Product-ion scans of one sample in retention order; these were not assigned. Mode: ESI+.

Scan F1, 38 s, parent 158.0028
- 78.998;22
- 97.008;60
- 106.992;88
- 125.003;100
- 158.003;3

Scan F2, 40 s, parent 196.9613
- 80.948;87
- 88.979;4
- 90.977;100
- 93.071;3
- 107.086;5
- 123.081;2
- 133.101;5
- 135.117;4
- 137.060;3
- 151.076;3
- 151.112;2
- 161.096;3
- 165.102;4
- 168.967;3
- 179.106;9
- 186.977;5
- 196.962;22

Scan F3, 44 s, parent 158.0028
- 78.998;20
- 84.960;8
- 97.008;62
- 106.992;85
- 111.969;3
- 125.003;100
- 158.003;3

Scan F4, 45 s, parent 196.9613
- 80.948;84
- 88.979;4
- 90.977;100
- 93.070;2
- 95.086;2
- 105.070;2
- 107.086;4
- 120.878;4
- 123.042;3
- 133.101;5
- 135.117;3
- 137.060;2
- 137.096;2
- 151.112;3
- 161.096;3
- 168.967;3
- 179.106;8
- 186.978;2
- 196.961;15

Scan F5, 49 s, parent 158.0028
- 78.998;19
- 84.960;16
- 97.008;59
- 102.971;4
- 106.992;81
- 111.969;9
- 120.981;2
- 125.003;100
- 129.979;2
- 158.003;2

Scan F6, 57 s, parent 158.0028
- 78.998;19
- 84.960;10
- 97.008;59
- 102.971;2
- 106.992;85
- 111.969;14
- 125.003;100
- 129.979;4
- 158.003;3

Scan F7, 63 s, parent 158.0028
- 78.998;19
- 97.008;57
- 106.992;83
- 111.969;12
- 125.003;100
- 129.979;4
- 158.003;3

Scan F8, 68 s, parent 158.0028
- 78.998;20
- 97.008;57
- 106.992;83
- 111.969;8
- 125.003;100
- 129.979;2
- 158.003;3

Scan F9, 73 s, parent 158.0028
- 78.998;20
- 97.008;60
- 106.992;84
- 111.969;10
- 125.003;100
- 129.979;3
- 158.003;2

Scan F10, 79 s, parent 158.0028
- 78.998;20
- 97.008;56
- 106.992;80
- 111.969;9
- 125.003;100
- 129.979;3
- 158.003;3

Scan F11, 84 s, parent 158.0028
- 78.998;19
- 97.008;60
- 106.992;83
- 111.969;9
- 125.003;100
- 129.979;3
- 158.003;3

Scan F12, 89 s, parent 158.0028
- 78.998;20
- 97.008;61
- 106.992;89
- 111.969;10
- 125.003;100
- 129.979;4
- 158.003;3

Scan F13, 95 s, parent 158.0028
- 78.998;19
- 97.008;56
- 106.992;84
- 111.969;12
- 125.003;100
- 129.979;3
- 158.003;3

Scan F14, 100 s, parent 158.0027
- 78.998;19
- 88.953;2
- 97.008;59
- 106.992;83
- 111.969;14
- 125.003;100
- 129.979;4
- 158.003;3

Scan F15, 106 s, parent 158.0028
- 78.998;22
- 88.953;2
- 97.008;58
- 106.992;81
- 111.969;13
- 125.003;100
- 129.979;5
- 158.003;3

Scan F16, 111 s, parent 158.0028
- 78.998;20
- 88.953;3
- 97.008;61
- 106.992;80
- 111.969;15
- 125.003;100
- 129.979;5
- 158.003;2

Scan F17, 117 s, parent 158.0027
- 78.998;19
- 88.953;2
- 97.008;58
- 106.992;83
- 111.969;16
- 125.003;100
- 129.979;5
- 158.003;2

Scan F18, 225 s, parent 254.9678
- 88.022;100
- 151.977;5
- 201.942;34
- 237.110;2
- 254.968;42

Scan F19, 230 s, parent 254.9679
- 88.022;100
- 151.977;7
- 169.970;2
- 183.931;2
- 201.942;29
- 254.968;43

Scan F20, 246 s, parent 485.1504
- 88.945;3
- 114.092;32
- 120.069;3
- 173.997;16
- 198.993;9
- 227.175;10
- 228.160;7
- 274.040;24
- 275.023;19
- 292.051;100
- 302.046;4
- 340.259;13
- 341.244;6
- 410.438;3
- 467.321;8
- 485.150;32

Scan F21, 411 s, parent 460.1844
- 101.024;2
- 114.055;7
- 135.044;5
- 159.021;9
- 166.087;5
- 171.021;54
- 202.063;42
- 248.092;5
- 284.069;9
- 302.079;100

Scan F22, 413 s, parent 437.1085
- 86.061;4
- 123.081;3
- 124.076;3
- 135.044;5
- 136.037;16
- 138.092;4
- 153.055;4
- 170.036;2
- 192.018;5
- 248.092;4
- 250.180;10
- 301.115;8
- 305.066;100
- 337.092;7
- 378.092;18
- 437.109;14

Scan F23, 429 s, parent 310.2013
- 79.055;15
- 81.071;52
- 91.055;5
- 93.070;4
- 96.045;5
- 100.076;38
- 107.086;100
- 109.029;27
- 109.065;25
- 109.101;5
- 110.060;5
- 114.055;7
- 123.044;8
- 124.112;22
- 128.107;44
- 135.081;13
- 143.107;5
- 144.101;6
- 147.117;5
- 151.075;29
- 152.107;17
- 167.107;11
- 184.133;46
- 202.143;8
- 207.137;5
- 293.138;5
- 293.172;4
- 310.200;92

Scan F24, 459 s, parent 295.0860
- 79.055;3
- 80.948;3
- 81.071;4
- 82.074;2
- 90.977;3
- 95.086;2
- 107.086;2
- 109.065;4
- 109.101;2
- 119.049;47
- 119.086;3
- 121.101;2
- 123.081;2
- 146.096;10
- 190.123;14
- 244.039;3
- 254.114;3
- 272.071;100
- 272.123;10
- 295.085;10

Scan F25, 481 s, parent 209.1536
- 79.055;21
- 81.070;36
- 91.055;28
- 93.070;34
- 95.050;17
- 95.086;26
- 97.065;57
- 105.070;21
- 107.086;54
- 109.065;22
- 109.101;20
- 111.081;21
- 121.101;29
- 123.081;15
- 123.974;46
- 125.096;30
- 131.086;48
- 133.101;100
- 135.081;18
- 135.117;18
- 145.102;19
- 149.096;27
- 149.133;41
- 151.112;25
- 163.148;19
- 173.133;79
- 191.144;34
- 209.152;81

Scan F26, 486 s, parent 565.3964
- 121.065;16
- 125.097;4
- 164.107;100
- 181.123;6
- 190.087;11
- 212.165;6
- 248.128;3
- 344.222;48
- 362.232;10
- 372.219;9
- 390.228;63
- 503.312;8

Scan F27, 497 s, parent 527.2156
- 109.065;4
- 117.070;3
- 121.065;3
- 135.044;7
- 135.081;5
- 140.107;3
- 144.058;6
- 159.021;5
- 160.052;3
- 163.075;3
- 166.086;9
- 170.037;5
- 171.021;32
- 202.063;100
- 248.091;5
- 382.142;2
- 396.157;10
- 414.168;37

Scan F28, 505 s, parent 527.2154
- 107.086;2
- 109.065;5
- 117.069;3
- 121.065;4
- 135.044;8
- 135.081;6
- 144.057;6
- 159.022;4
- 160.052;4
- 163.076;3
- 166.086;9
- 170.038;2
- 171.021;29
- 202.063;100
- 248.092;6
- 364.129;2
- 396.159;11
- 414.168;40

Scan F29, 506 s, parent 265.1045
- 81.070;10
- 93.070;6
- 95.086;10
- 105.070;8
- 107.086;8
- 109.065;7
- 109.101;10
- 119.085;7
- 121.101;7
- 123.080;7
- 131.085;8
- 133.101;7
- 135.080;7
- 137.095;6
- 145.101;10
- 147.116;8
- 149.059;9
- 149.096;5
- 159.081;6
- 159.116;7
- 173.132;8
- 205.122;10
- 211.148;6
- 219.138;14
- 229.122;7
- 247.133;13
- 247.168;15
- 265.103;100

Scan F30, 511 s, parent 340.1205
- 90.948;3
- 154.122;3
- 201.036;5
- 215.052;3
- 225.056;6
- 243.068;35
- 251.073;6
- 263.074;4
- 269.084;24
- 279.068;4
- 281.083;23
- 287.201;3
- 297.079;4
- 299.094;59
- 305.176;3
- 305.211;3
- 317.105;100
- 322.112;2
- 322.251;2
- 323.184;2
- 335.115;10
- 340.120;3

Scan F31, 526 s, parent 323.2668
- 81.071;2
- 84.960;3
- 93.071;2
- 95.086;5
- 105.070;4
- 107.086;4
- 109.102;3
- 119.086;3
- 121.101;4
- 123.081;2
- 145.101;2
- 149.023;9
- 175.112;2
- 229.143;3
- 230.146;11
- 241.196;2
- 259.169;2
- 262.214;100
- 264.229;2
- 276.903;2
- 279.032;2
- 287.164;3
- 287.200;3
- 305.211;4
- 305.259;5
- 306.177;2
- 308.242;3
- 323.268;48

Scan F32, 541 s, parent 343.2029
- 84.081;39
- 85.085;12
- 95.086;2
- 130.086;100
- 131.090;49
- 132.091;2
- 240.232;40

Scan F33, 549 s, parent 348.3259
- 81.070;1
- 83.086;1
- 91.055;47
- 95.086;1
- 109.102;1
- 119.086;2
- 136.112;2
- 238.253;2
- 240.268;5
- 256.264;24
- 312.326;7
- 330.316;1
- 348.329;100

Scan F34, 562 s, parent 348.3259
- 81.070;1
- 83.086;2
- 91.055;44
- 95.086;1
- 97.102;1
- 109.102;1
- 119.086;1
- 133.101;1
- 136.112;1
- 156.175;2
- 184.206;1
- 238.253;2
- 240.268;7
- 256.263;25
- 277.215;2
- 312.326;6
- 330.316;1
- 348.330;100

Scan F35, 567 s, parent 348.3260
- 81.071;5
- 83.086;5
- 84.081;2
- 91.055;100
- 95.086;4
- 97.102;3
- 109.102;3
- 118.087;2
- 119.086;3
- 136.112;4
- 141.128;3
- 156.175;6
- 158.190;3
- 184.206;4
- 238.253;3
- 240.269;18
- 256.263;52
- 277.217;4
- 312.326;16
- 313.180;3
- 330.315;4

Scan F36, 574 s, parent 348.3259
- 81.070;8
- 83.086;10
- 91.055;100
- 95.086;7
- 97.102;8
- 105.070;5
- 109.102;5
- 119.086;4
- 127.112;3
- 133.101;3
- 136.112;10
- 156.175;9
- 158.191;4
- 184.206;7
- 186.222;4
- 192.151;4
- 211.206;9
- 220.183;3
- 238.253;3
- 240.269;20
- 256.264;46
- 277.216;8
- 285.185;3
- 294.243;3
- 312.326;36
- 313.180;4
- 330.316;3
- 331.187;4

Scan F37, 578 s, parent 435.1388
- 81.070;2
- 83.086;2
- 91.055;5
- 95.086;2
- 105.070;2
- 121.040;9
- 121.102;3
- 131.085;4
- 145.101;4
- 178.979;3
- 269.099;3
- 317.014;3
- 335.166;9
- 337.182;25
- 351.072;2
- 355.193;15
- 367.066;6
- 369.081;11
- 371.098;2
- 389.108;36
- 394.112;7
- 407.119;35
- 412.124;100
- 417.275;6
- 430.135;27
- 435.140;3

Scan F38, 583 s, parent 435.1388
- 81.071;3
- 91.055;9
- 105.070;3
- 107.086;3
- 119.086;3
- 121.040;3
- 121.102;3
- 123.081;3
- 131.086;4
- 145.102;4
- 159.118;2
- 178.979;3
- 267.084;4
- 269.099;5
- 335.168;10
- 337.182;27
- 349.055;4
- 351.072;4
- 355.192;12
- 367.066;11
- 369.082;20
- 371.099;4
- 389.108;49
- 394.113;9
- 407.119;52
- 412.124;100
- 417.272;3
- 430.135;23

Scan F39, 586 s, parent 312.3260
- 81.070;6
- 85.065;6
- 85.102;5
- 95.086;7
- 109.102;2
- 113.096;5
- 127.112;68
- 155.143;100
- 158.190;15
- 186.222;10
- 312.325;74

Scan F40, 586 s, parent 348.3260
- 81.070;4
- 83.086;8
- 85.102;1
- 91.055;44
- 95.086;4
- 97.102;7
- 105.070;1
- 109.102;3
- 111.117;3
- 119.086;2
- 127.112;1
- 130.159;1
- 135.080;1
- 136.112;24
- 155.143;1
- 156.175;1
- 158.190;2
- 184.206;2
- 186.222;2
- 211.206;11
- 219.174;12
- 238.252;1
- 240.269;8
- 256.263;7
- 312.326;7
- 330.315;1
- 331.190;1
- 348.330;100

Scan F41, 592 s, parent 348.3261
- 81.070;9
- 83.086;14
- 91.055;59
- 93.070;4
- 95.086;10
- 97.102;11
- 107.086;5
- 109.102;11
- 111.117;5
- 117.070;19
- 119.086;5
- 127.112;4
- 136.112;40
- 155.143;4
- 156.175;5
- 158.190;5
- 169.123;4
- 184.206;5
- 186.221;6
- 211.206;15
- 212.238;4
- 219.175;46
- 240.269;12
- 256.264;8
- 268.300;9
- 312.326;21
- 313.181;4
- 330.315;100

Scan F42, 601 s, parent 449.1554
- 81.071;3
- 89.060;2
- 91.054;4
- 95.086;3
- 105.070;3
- 107.086;3
- 109.101;2
- 117.070;3
- 119.086;3
- 131.085;4
- 133.101;3
- 145.101;4
- 159.117;2
- 178.979;3
- 203.051;3
- 281.098;3
- 283.115;4
- 363.070;3
- 365.085;4
- 381.083;8
- 383.097;16
- 385.114;3
- 403.124;40
- 408.129;8
- 421.134;48
- 426.139;100
- 444.150;26
- 449.150;3

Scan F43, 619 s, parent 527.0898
- 85.065;9
- 93.070;2
- 95.086;2
- 105.034;3
- 107.086;4
- 109.065;5
- 121.102;2
- 123.081;3
- 149.060;7
- 149.096;2
- 167.108;3
- 233.078;16
- 259.094;3
- 261.073;9
- 399.178;100
- 414.223;3
- 527.090;22

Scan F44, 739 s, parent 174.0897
- 92.037;28
- 106.053;4
- 107.048;3
- 111.056;10
- 121.967;2
- 129.952;5
- 132.056;3
- 132.965;6
- 133.064;26
- 134.071;4
- 146.998;5
- 147.079;5
- 150.926;9
- 150.975;100
- 165.008;8
- 174.090;92

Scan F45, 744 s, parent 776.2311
- 91.058;95
- 149.045;15
- 167.055;29
- 223.064;31
- 225.043;32
- 227.022;9
- 239.094;5
- 267.001;3
- 268.979;21
- 281.051;14
- 283.030;8
- 285.009;67
- 285.039;5
- 297.083;5
- 299.062;100
- 303.019;13
- 341.019;8
- 342.997;7
- 343.327;3
- 344.976;6
- 355.070;96
- 359.029;65
- 371.101;23
- 373.082;9
- 415.038;4
- 429.089;21
- 503.108;3

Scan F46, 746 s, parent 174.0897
- 92.037;24
- 106.053;3
- 107.048;3
- 111.055;8
- 123.982;2
- 129.952;5
- 132.056;4
- 132.964;6
- 133.063;25
- 134.071;3
- 146.998;4
- 147.079;5
- 150.925;11
- 150.975;100
- 165.008;7
- 174.090;91

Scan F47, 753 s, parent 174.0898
- 92.037;25
- 106.053;4
- 111.056;8
- 123.982;2
- 129.952;4
- 132.056;4
- 132.965;6
- 133.064;22
- 134.072;3
- 146.998;7
- 147.079;4
- 150.926;11
- 150.975;100
- 165.008;8
- 174.090;98

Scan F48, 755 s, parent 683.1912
- 166.152;5
- 232.113;5
- 273.003;6
- 312.681;5
- 569.078;27
- 585.108;9
- 601.140;11
- 601.237;11
- 603.114;15
- 604.527;5
- 619.149;100
- 637.160;70
- 642.163;6

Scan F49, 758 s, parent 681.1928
- 100.112;5
- 220.117;4
- 230.102;4
- 263.762;5
- 268.140;4
- 356.214;4
- 381.383;9
- 388.159;4
- 412.968;5
- 465.126;10
- 505.159;5
- 548.646;5
- 567.079;38
- 583.109;14
- 599.140;11
- 599.236;6
- 601.122;23
- 617.152;100
- 635.160;48
- 640.165;7
- 645.626;5

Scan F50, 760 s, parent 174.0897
- 92.037;26
- 106.053;4
- 111.055;7
- 129.951;2
- 132.055;4
- 132.965;5
- 133.064;23
- 134.072;3
- 146.998;6
- 147.079;5
- 150.925;8
- 150.975;100
- 165.008;8
- 174.090;79

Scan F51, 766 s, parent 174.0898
- 92.037;17
- 106.053;3
- 111.056;5
- 129.952;3
- 132.056;3
- 132.965;5
- 133.064;17
- 146.998;4
- 147.079;3
- 150.925;8
- 150.975;100
- 165.008;6
- 174.090;61

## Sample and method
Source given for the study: environmental samples
Acquired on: Q Exactive
Preparation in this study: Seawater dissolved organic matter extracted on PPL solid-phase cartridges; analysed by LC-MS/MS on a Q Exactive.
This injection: setting: coastal survey (MBHUI); material: seawater dissolved organic matter (PPL extract); extract: PPL solid phase extraction
Data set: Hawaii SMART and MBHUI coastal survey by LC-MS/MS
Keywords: DOM, Hawaii, Non-targeted LC-MS/MS
